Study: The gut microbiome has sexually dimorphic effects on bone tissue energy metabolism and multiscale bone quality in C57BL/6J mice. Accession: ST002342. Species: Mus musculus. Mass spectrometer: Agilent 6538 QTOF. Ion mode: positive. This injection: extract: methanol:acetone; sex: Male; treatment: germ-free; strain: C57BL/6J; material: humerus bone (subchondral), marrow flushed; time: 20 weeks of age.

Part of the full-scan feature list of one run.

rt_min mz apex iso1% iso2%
4.32 226.152 5.9e3 - -
4.32 120.124 5.8e3 - -
4.34 208.152 4.4e3 - -
4.37 673.908 6.5e3 - -
4.37 370.175 6.2e3 - -
4.39 348.923 6.5e3 - -
4.39 118.082 6.3e3 - -
4.39 651.899 6.2e3 90 -
4.39 479.942 6.0e3 - -
4.39 104.055 5.0e3 - -
4.41 131.046 4.8e3 - -
4.46 421.253 5.9e3 - -
4.46 399.270 4.7e3 - -
4.46 294.997 3.4e3 - -
4.48 374.934 5.0e3 - -
4.53 116.102 3.7e3 - -
4.55 208.112 5.3e3 - -
4.55 692.369 4.6e3 - -
4.57 673.917 5.8e3 87 -
4.59 147.041 6.5e3 - -
4.59 118.082 6.0e3 - -
4.62 217.103 4.6e3 - -
4.62 162.109 4.1e3 - -
4.64 114.891 6.3e3 - -
4.64 441.323 5.2e3 - -
4.66 354.204 6.4e3 - -
4.66 114.088 5.4e3 - -
4.68 134.016 5.5e3 - -
4.68 214.222 4.9e3 - -
4.68 156.135 4.4e3 - -
4.71 124.311 3.6e3 - -
4.77 124.369 3.3e3 - -
4.80 778.565 6.4e3 - -
4.80 836.509 5.9e3 - -
4.80 479.241 5.1e3 - -
4.80 229.976 4.6e3 - -
4.80 810.492 3.9e3 - -
4.82 796.572 6.5e3 - -
4.82 271.960 5.4e3 - -
4.84 157.166 5.0e3 - -
4.84 192.020 4.9e3 - -
4.89 123.154 4.1e3 - -
4.89 193.159 3.2e3 - -
4.91 102.053 6.5e3 - -
4.91 738.493 4.3e3 - -
4.91 730.566 4.2e3 - -
4.93 704.547 4.2e3 - -
4.93 728.913 3.1e3 - -
4.98 124.412 3.5e3 - -
4.98 141.134 2.6e3 - -
5.02 122.068 5.1e3 - -
5.02 124.516 2.7e3 - -
5.05 124.241 6.2e3 - -
5.05 226.152 4.2e3 - -
5.05 124.369 4.1e3 - -
5.05 501.255 3.5e3 - -
5.05 114.088 3.4e3 - -
5.07 124.380 3.9e3 - -
5.07 217.097 3.2e3 - -
5.09 176.141 2.2e3 - -
5.12 742.430 4.9e3 70 -
5.12 750.421 2.4e3 - -
5.14 165.985 4.2e3 - -
5.14 151.126 2.2e3 - -
5.16 124.586 1.7e3 - -
5.18 371.320 5.4e3 - -
5.18 176.002 5.1e3 - -
5.18 198.855 3.2e3 - -
5.18 268.257 2.7e3 - -
5.18 835.519 2.6e3 - -
5.18 283.833 2.4e3 - -
5.18 106.062 2.2e3 - -
5.21 154.021 4.5e3 - -
5.21 305.154 2.9e3 - -
5.21 214.136 2.2e3 - -
5.21 124.555 2.0e3 - -
5.21 141.134 1.9e3 - -
5.21 880.497 1.7e3 - -
5.23 837.536 4.5e3 76 -
5.23 858.514 3.0e3 - -
5.25 365.273 5.6e3 - -
5.25 554.282 5.2e3 - -
5.25 552.261 4.6e3 - -
5.25 834.519 4.1e3 - -
5.25 180.899 3.2e3 - -
5.25 784.496 1.7e3 - -
5.27 240.230 5.4e3 - -
5.27 508.295 3.9e3 - -
5.27 389.264 3.2e3 - -
5.27 808.503 2.8e3 - -
5.27 814.536 2.3e3 - -
5.30 107.965 5.6e3 - -
5.30 122.080 2.7e3 - -
5.30 305.148 2.3e3 - -
5.32 506.282 4.1e3 - -
5.32 810.512 2.8e3 - -
5.32 138.904 2.7e3 - -
5.34 461.778 5.5e3 - -
5.34 788.534 5.4e3 42 -
5.34 900.565 5.0e3 - -
5.34 813.534 4.7e3 - -
5.34 196.860 3.0e3 - -
5.37 198.855 3.5e3 - -
5.37 132.099 3.3e3 - -
5.39 124.287 4.3e3 - -
5.39 199.985 3.5e3 - -
5.39 164.024 2.8e3 - -
5.39 124.458 2.6e3 - -
5.41 254.821 4.8e3 - -
5.41 814.546 2.9e3 - -
5.41 281.839 2.4e3 - -
5.41 790.537 2.3e3 - -
5.41 124.536 1.9e3 - -
5.41 840.562 1.7e3 - -
5.43 258.812 3.8e3 - -
5.43 453.164 2.6e3 - -
5.43 192.039 2.1e3 - -
5.46 475.321 3.6e3 - -
5.46 107.070 2.5e3 - -
5.48 207.010 4.7e3 - -
5.52 217.103 2.5e3 - -
5.55 151.126 2.3e3 - -
5.57 257.141 5.7e3 - -
5.57 937.487 4.0e3 - -
5.57 916.556 3.9e3 - -
5.57 488.306 3.7e3 - -
5.57 124.489 2.4e3 - -
5.59 483.790 6.2e3 - -
5.59 177.019 6.1e3 - -
5.59 464.308 5.8e3 - -
5.59 548.264 5.7e3 - -
5.59 124.241 5.4e3 - -
5.59 361.269 4.1e3 - -
5.59 944.584 4.0e3 - -
5.59 482.253 2.7e3 - -
5.59 124.474 2.7e3 - -
5.61 524.265 5.6e3 - -
5.61 124.299 4.2e3 - -
5.64 124.330 3.7e3 - -
5.64 126.961 3.6e3 - -
5.64 124.415 2.9e3 - -
5.68 124.210 5.4e3 - -
5.68 124.602 1.7e3 - -
5.71 478.282 5.5e3 - -
5.73 931.513 5.1e3 56 -
5.73 124.280 4.8e3 - -
5.73 455.292 3.9e3 - -
5.73 888.555 2.6e3 - -
5.75 476.269 4.7e3 - -
5.75 907.518 2.4e3 - -
5.75 124.493 2.4e3 - -
5.80 887.552 4.3e3 - -
5.80 124.299 4.2e3 - -
5.80 124.349 3.5e3 - -
5.80 124.450 2.5e3 - -
5.82 493.105 6.4e3 - -
5.82 124.408 3.1e3 - -
5.84 124.342 3.5e3 - -
5.86 638.059 4.5e3 - -
5.86 569.052 3.7e3 - -
5.86 696.016 2.5e3 - -
5.89 878.557 5.1e3 - -
5.89 574.240 3.6e3 - -
5.89 668.997 3.2e3 - -
5.89 440.308 3.2e3 - -
5.89 593.094 3.0e3 - -
5.89 670.995 2.8e3 - -
5.91 565.035 5.2e3 - -
5.91 613.035 4.0e3 - -
5.91 622.995 3.0e3 - -
5.91 592.086 2.9e3 - -
5.93 550.098 5.5e3 - -
5.96 246.529 5.1e3 - -
5.98 852.538 6.3e3 - -
6.02 886.500 4.8e3 - -
6.02 890.525 4.4e3 - -
6.07 862.498 4.8e3 - -
6.09 124.202 3.5e3 - -
6.11 778.526 6.3e3 - -
6.11 866.525 5.8e3 88 -
6.11 824.542 5.1e3 - -
6.11 788.534 4.7e3 - -
6.11 865.516 4.6e3 - -
6.14 395.215 4.6e3 - -
6.25 549.828 4.9e3 - -
6.25 122.903 4.7e3 - -
6.25 139.117 4.6e3 - -
6.25 116.102 4.0e3 - -
6.25 162.123 3.9e3 - -
6.25 126.089 3.1e3 - -
6.27 124.249 2.8e3 - -
6.30 164.925 5.6e3 - -
6.30 453.164 5.2e3 - -
6.30 113.939 4.6e3 - -
6.30 124.229 2.9e3 - -
6.30 137.922 2.7e3 - -
6.32 427.292 3.6e3 - -
6.32 526.306 3.3e3 - -
6.32 159.073 2.5e3 - -
6.34 113.935 5.3e3 - -
